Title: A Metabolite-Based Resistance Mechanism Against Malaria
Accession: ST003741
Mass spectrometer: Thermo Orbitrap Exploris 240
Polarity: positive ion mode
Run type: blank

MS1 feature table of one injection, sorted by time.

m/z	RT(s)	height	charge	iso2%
224.9881	111	1.1e4	-	-
346.2218	112	7.5e4	1	-
156.1380	112	3.0e4	-	-
166.1223	112	1.2e4	-	-
183.0990	112	1.2e4	-	-
145.1333	113	1.8e4	-	-
296.1699	113	1.4e4	-	-
568.3862	113	1.3e4	-	-
190.9570	113	9.8e3	-	-
183.0778	114	1.2e4	-	-
133.0758	115	1.4e4	-	-
332.3175	116	2.4e4	-	-
171.1206	116	1.7e4	-	-
232.1540	116	1.2e4	-	-
286.2373	116	1.0e4	-	-
401.2616	116	9.7e3	-	-
111.0200	117	3.1e4	-	-
277.2005	117	2.6e4	-	-
274.1645	117	1.4e4	-	-
248.1429	117	1.3e4	-	-
312.2528	117	1.2e4	-	-
255.2063	117	9.6e3	-	-
319.1357	118	3.9e4	-	-
202.1547	118	1.7e4	-	-
249.2057	118	1.1e4	-	-
273.1306	118	1.0e4	-	-
422.3833	118	9.9e3	-	-
297.1540	119	3.9e4	-	-
173.1362	119	2.6e4	-	-
332.3185	119	2.2e4	-	-
193.1431	119	1.8e4	-	-
157.1332	119	1.5e4	-	-
263.0811	119	1.3e4	-	-
242.2066	119	1.1e4	-	-
112.0177	120	1.4e4	-	-
80.9476	120	1.0e4	-	-
196.1328	121	1.7e4	-	-
410.3468	121	1.4e4	-	-
145.9540	121	1.3e4	-	-
188.9573	121	1.1e4	-	-
199.1438	121	1.0e4	-	-
342.2116	122	2.5e4	-	-
721.5053	122	2.5e4	-	-
256.2266	122	1.7e4	-	-
686.1995	122	1.3e4	-	-
128.1068	122	1.2e4	-	-
345.1329	122	1.2e4	-	-
300.2277	122	1.1e4	-	-
294.1905	122	1.0e4	-	-
284.1781	122	9.8e3	-	-
304.2881	122	9.6e3	-	-
394.3444	122	2.0e4	-	-
255.1587	122	1.2e4	-	-
206.9135	122	1.0e4	-	-
187.1438	123	3.7e4	-	-
412.2899	123	1.2e4	-	-
394.3156	124	1.3e4	-	-
171.1852	124	1.1e4	-	-
329.1566	124	1.0e4	-	-
211.1438	125	1.4e4	-	-
200.1277	125	1.0e4	-	-
303.1935	126	1.8e4	-	-
236.1641	126	1.1e4	-	-
335.2784	126	1.1e4	-	-
216.1590	126	1.0e4	-	-
177.1118	126	9.9e3	-	-
396.3579	126	9.6e3	-	-
246.2060	127	4.5e4	-	-
327.0074	127	1.5e4	-	-
546.8750	127	1.4e4	-	-
102.0547	127	1.3e4	-	-
354.3110	127	1.3e4	-	-
268.1750	127	1.3e4	-	-
183.1012	127	1.1e4	-	-
328.1918	127	1.1e4	-	-
135.0802	127	1.1e4	-	-
344.2070	127	9.7e3	-	-
135.1028	128	6.3e4	-	-
422.3470	128	1.2e4	-	-
376.2323	128	1.2e4	-	-
85.0839	128	1.1e4	-	-
209.2008	129	1.3e4	-	-
273.1305	129	1.2e4	-	-
652.4103	129	1.2e4	-	-
178.0352	129	1.1e4	-	-
157.1696	129	1.1e4	-	-
607.9474	130	1.3e4	-	-
392.2636	130	1.1e4	-	-
498.3993	131	1.4e4	-	-
502.8487	131	1.3e4	-	-
480.8357	131	1.2e4	-	-
190.9569	131	1.1e4	-	-
195.1375	131	1.0e4	-	-
76.0755	131	1.0e4	-	-
121.0758	132	6.6e4	-	-
170.0809	132	1.7e4	-	-
269.2583	132	1.0e4	-	-
184.1329	132	9.6e3	-	-
312.2375	133	1.4e4	-	-
230.2474	133	1.2e4	-	-
327.3808	133	1.0e4	-	-
203.9935	133	1.0e4	-	-
298.1855	134	7.7e4	1	-
242.1747	134	1.2e4	-	-
585.4753	134	1.0e4	-	-
168.1016	134	9.9e3	-	-
304.2112	134	1.1e4	-	-
101.1071	134	1.1e4	-	-
146.1173	134	1.0e4	-	-
287.1462	135	1.8e4	-	-
291.0835	136	2.8e4	-	-
330.2270	136	1.4e4	-	-
144.1380	136	1.2e4	-	-
81.0445	137	9.7e3	-	-
398.2741	138	1.1e4	-	-
261.1480	138	1.0e4	-	-
282.2786	139	2.7e4	-	-
422.3833	139	1.2e4	-	-
284.1780	139	1.1e4	-	-
342.2476	139	1.0e4	-	-
294.1907	139	1.0e4	-	-
284.2943	140	1.6e4	-	-
206.9135	141	1.2e4	-	-
284.1867	141	1.1e4	-	-
128.1067	141	1.1e4	-	-
421.3345	141	1.1e4	-	-
332.3179	142	2.4e4	-	-
236.1663	143	2.3e4	-	-
308.2789	143	1.7e4	-	-
356.2637	143	1.5e4	-	-
268.1036	143	1.4e4	-	-
178.0351	143	1.3e4	-	-
180.1379	143	1.2e4	-	-
192.1532	143	1.2e4	-	-
293.1904	144	1.7e4	-	-
454.3729	144	1.5e4	-	-
233.9128	144	1.2e4	-	-
156.1128	145	2.1e4	-	-
213.1594	145	1.2e4	-	-
482.3679	145	1.2e4	-	-
201.1594	145	1.2e4	-	-
688.5189	145	1.2e4	-	-
187.9309	145	1.1e4	-	-
174.1485	145	3.4e4	-	-
172.1692	145	2.1e4	-	-
225.1593	145	1.3e4	-	-
152.1067	145	1.2e4	-	-
338.2168	145	1.1e4	-	-
250.1772	145	1.1e4	-	-
242.1746	145	1.1e4	-	-
211.1437	146	1.5e4	-	-
314.2684	146	1.1e4	-	-
334.9113	146	1.1e4	-	-
426.2690	146	1.0e4	-	-
832.2385	147	1.6e4	1	-
382.2428	147	1.4e4	-	-
362.2166	147	1.3e4	-	-
652.4100	147	1.2e4	-	-
224.1277	147	1.1e4	-	-
332.3178	148	2.6e4	-	-
99.0914	148	1.8e4	-	-
252.1882	148	1.6e4	-	-
329.0045	148	1.5e4	-	-
425.2866	148	1.4e4	-	-
249.2056	148	1.2e4	-	-
211.1689	148	1.1e4	-	-
314.2168	148	1.1e4	-	-
186.1121	148	1.0e4	-	-
585.3732	149	1.9e4	-	-
260.1259	149	1.8e4	-	-
601.4702	149	1.2e4	-	-
91.0056	149	1.2e4	-	-
246.2059	151	4.7e4	-	-
288.1570	151	2.2e4	-	-
145.0969	151	1.4e4	-	-
524.8618	151	1.3e4	-	-
477.3090	151	1.2e4	-	-
233.0782	152	1.7e4	-	-
192.9758	152	1.2e4	-	-
300.2276	152	1.1e4	-	-
259.1225	153	7.8e4	-	-
333.2994	153	1.7e4	-	-
332.3474	153	1.1e4	-	-
159.0274	154	1.2e4	-	-
237.2321	154	1.1e4	-	-
480.8355	154	1.0e4	-	-
438.3417	155	1.5e4	-	-
702.5345	155	1.3e4	-	-
321.2264	155	1.0e4	-	-
112.0503	155	1.0e4	-	-
568.3858	156	1.4e4	-	-
269.2582	156	1.1e4	-	-
79.9895	156	9.6e3	-	-
338.3411	156	3.3e4	-	-
119.1194	156	1.2e4	-	-
345.1329	156	1.0e4	-	-
203.9707	156	9.9e3	-	-
584.9318	157	1.1e4	-	-
318.2270	157	1.1e4	-	-
206.1382	157	1.0e4	-	-
